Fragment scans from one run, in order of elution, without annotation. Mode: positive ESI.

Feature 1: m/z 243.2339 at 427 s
strong (>30%): 103.0841 153.1228 164.9850 207.2117 216.1449 223.2143 241.2059

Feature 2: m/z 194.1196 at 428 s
strong (>30%): 109.0936

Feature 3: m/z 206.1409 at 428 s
strong (>30%): 206.1377
medium (5-30%): 163.9096 178.0946 187.9242

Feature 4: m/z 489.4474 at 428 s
strong (>30%): 487.3088 489.4428
medium (5-30%): 109.1020 123.1152 139.0017 158.9516 207.1336 263.0963 288.7986 307.2672 335.1127 360.3601 397.2120 416.3516 417.3518 418.3599 435.2226 471.3586

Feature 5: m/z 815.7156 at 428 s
strong (>30%): 184.0714
weak (<5%): 86.0946 124.9997 177.0844 185.0811 195.9975 243.0850 317.8004 321.2742 369.2077 407.2438 487.3010 528.1476 606.3205 683.2452 697.9113 772.6613 813.6595

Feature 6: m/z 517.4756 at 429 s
strong (>30%): 515.4545 517.4745
medium (5-30%): 123.1158 442.3701 444.3798 445.3841
weak (<5%): 179.1838 265.1606 278.2955 304.3022 335.2772 353.2539 360.2599 378.3306 379.3480 498.4186 514.2962 515.2341

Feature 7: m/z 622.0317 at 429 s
strong (>30%): 622.0237
medium (5-30%): 248.9210 289.9189 292.1875 293.2011 310.3079 314.0677 326.9005 328.9112 331.9283 350.3063 353.2519 354.2602 404.2911 475.8907 477.9466 511.1512 540.0297

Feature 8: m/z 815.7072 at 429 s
strong (>30%): 184.0734
medium (5-30%): 185.0783
weak (<5%): 93.0704 186.0734 198.0497 353.2636 360.0982 366.9951 381.2436 407.2646 468.2408 483.3332 487.2589 487.3043 505.4667 540.4932 571.2809 648.9564

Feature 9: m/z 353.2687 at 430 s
strong (>30%): 99.0734 101.0406 111.1173 123.1216 165.1400 219.1660 228.0976 228.1195 271.2324 276.8833 301.2833 318.2754 331.2896 336.2741 337.1324 349.2159
medium (5-30%): 315.3024 336.2260

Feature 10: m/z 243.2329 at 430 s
strong (>30%): 243.2339
medium (5-30%): 98.0623 101.0565 157.1542 191.0672 199.1116

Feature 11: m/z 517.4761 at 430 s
strong (>30%): 515.4512 517.4735
medium (5-30%): 80.9494 95.0867 123.1178 223.0553 315.3025 361.3218 442.3629 444.3785 445.3949 446.4033 515.2762 515.5600
weak (<5%): 225.0858 321.1510 436.9529 514.3876

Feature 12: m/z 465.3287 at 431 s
strong (>30%): 113.1346 120.9959 123.1153 137.1340 184.9494 185.1199 187.1174 189.0598 191.0455 191.9524 207.1326 209.1152 256.1116 307.1959 391.2863 398.8943 423.1819 445.1997

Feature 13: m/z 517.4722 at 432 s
strong (>30%): 515.4587 517.4724
medium (5-30%): 123.1182 442.3689 444.3812 514.3032
weak (<5%): 149.0247 155.1371 183.0308 264.1835 276.1774 312.1776 376.3149 430.2024 446.4090 451.2075 478.2469 515.2942

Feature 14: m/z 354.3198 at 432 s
strong (>30%): 313.2849 331.3044 354.3163
medium (5-30%): 113.0765 135.0838 138.0876 147.0723 154.1061 211.2103 264.1311 282.2736 292.2317 296.2799 301.2657 332.3085 333.3673 336.3017 339.2816

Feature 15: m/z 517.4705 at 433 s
strong (>30%): 515.4528 517.4675
medium (5-30%): 123.1081 376.3281 442.3655 444.3774 445.3840
weak (<5%): 157.0871 196.1294 233.0704 293.9673 331.3004 351.1819 359.2604 443.3338 457.2066 484.3690 499.3726

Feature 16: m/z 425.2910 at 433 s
strong (>30%): 425.2917
medium (5-30%): 94.0759 101.0611 102.9848 120.9957 130.9723 178.0994 184.0228 223.0756 233.0711 255.1600 281.9405 307.2027 335.0014 366.2397 371.1849 378.1693 383.2101

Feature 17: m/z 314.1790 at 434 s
strong (>30%): 145.9881 314.1761
weak (<5%): 85.1001 146.9888 147.9783 203.1114 220.2070 235.2410 237.2215 312.3488

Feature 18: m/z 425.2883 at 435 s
strong (>30%): 120.9938 307.1826 385.2362 389.2765 425.2881
medium (5-30%): 140.0748 154.0637 183.0919 203.0630 221.0879 295.1736 309.2058 342.1756 345.0315 371.1923 382.2251 383.1627 386.2631

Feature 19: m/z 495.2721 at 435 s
strong (>30%): 135.0707 361.2855 493.3321 495.2719
medium (5-30%): 178.9633 211.0903 259.1180 304.2641 341.0065 359.3178 363.1059 372.1382 373.1095 382.9842 391.3663 393.8047 439.1885 492.4677

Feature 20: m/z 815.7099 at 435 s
strong (>30%): 184.0724
medium (5-30%): 185.0760 457.3052 815.7032
weak (<5%): 177.1637 264.2670 329.1673 380.2534 429.1949 450.3579 453.3029 462.2580 462.3236 479.3392 495.2762 496.2823 773.2341 813.6773

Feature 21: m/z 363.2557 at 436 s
strong (>30%): 120.9967 307.1954
medium (5-30%): 102.9848 104.9798 121.9990 122.9906 127.1504 139.0051 140.0117 167.1827 169.1963 195.0754 203.0659 289.1880 308.1940 308.2572 361.2834 363.2505

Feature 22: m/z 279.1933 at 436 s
strong (>30%): 279.1917
medium (5-30%): 111.1186 155.1038 165.1893 167.1362 185.1564 195.1751 206.0887 208.1162 212.8501 261.2064 268.9732 277.2155
weak (<5%): 139.1341 233.9394

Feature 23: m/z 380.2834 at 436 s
strong (>30%): 307.1979 363.2578
medium (5-30%): 97.0997 102.9830 120.9941 125.1275 139.0099 177.0594 180.1012 195.0619 210.0460 213.1235 241.2071 289.1916 308.1743 308.2001 341.2314 378.2863

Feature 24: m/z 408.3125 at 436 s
strong (>30%): 184.0702 264.2697
medium (5-30%): 99.1183 120.9885 150.0068 291.1989 292.2887 307.1683 311.2665 323.2148 333.1958 339.2682 352.1968 361.1929 365.3226 366.2418 372.8127 388.3502

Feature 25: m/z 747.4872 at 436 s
strong (>30%): 385.2380
medium (5-30%): 329.1733 330.1772 386.2404 387.2370
weak (<5%): 118.0838 239.0554 252.9893 253.1243 266.0414 302.1403 379.2896 383.2223 383.3096 389.2368 423.7595 445.2024 618.4192

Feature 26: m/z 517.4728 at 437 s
strong (>30%): 517.4717
medium (5-30%): 123.1151 444.3849 445.3840 515.4535
weak (<5%): 124.1163 199.0845 252.2071 276.1967 325.2442 333.3144 341.3272 367.1920 376.3211 378.3309 379.3397 442.3607 515.2966

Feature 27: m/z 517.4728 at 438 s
strong (>30%): 517.4749
medium (5-30%): 123.1180 444.3883 515.4550
weak (<5%): 124.1168 173.1491 224.0465 280.2287 291.2405 307.2207 319.2589 378.3345 442.3624 443.3811 445.3948 446.3905 500.4469 515.2949

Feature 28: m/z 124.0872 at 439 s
strong (>30%): 124.0865
medium (5-30%): 123.0671 123.1127 124.1185
weak (<5%): 124.0275

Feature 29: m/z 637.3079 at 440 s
strong (>30%): 337.0193 581.2368 637.3008
medium (5-30%): 239.0439 393.0794 469.1282 525.1765 526.1799 582.2400 583.2377
weak (<5%): 167.1458 254.9901 255.1548 284.1068 338.0226 413.0582 603.7698 621.2694

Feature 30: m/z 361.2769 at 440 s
strong (>30%): 105.0002 121.0703 176.0360 325.2461 361.2764
medium (5-30%): 123.0130 170.1997 175.0797 201.1609 242.2274 282.2841 283.2870 293.1987 304.2678 314.8451 342.2873 359.2319 359.3076

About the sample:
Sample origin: Homo sapiens
Instrument: maXis
Material: saliva
Dentition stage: Mixed
Clinical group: healthy, caries free
Extract: methanol-water (4:1)
Method: C18 reverse phase, ESI positive, maXis
Data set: Children Saliva
